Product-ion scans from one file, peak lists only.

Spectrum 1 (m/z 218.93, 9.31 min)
mz	126.90	218.93
rel. int.	999	411
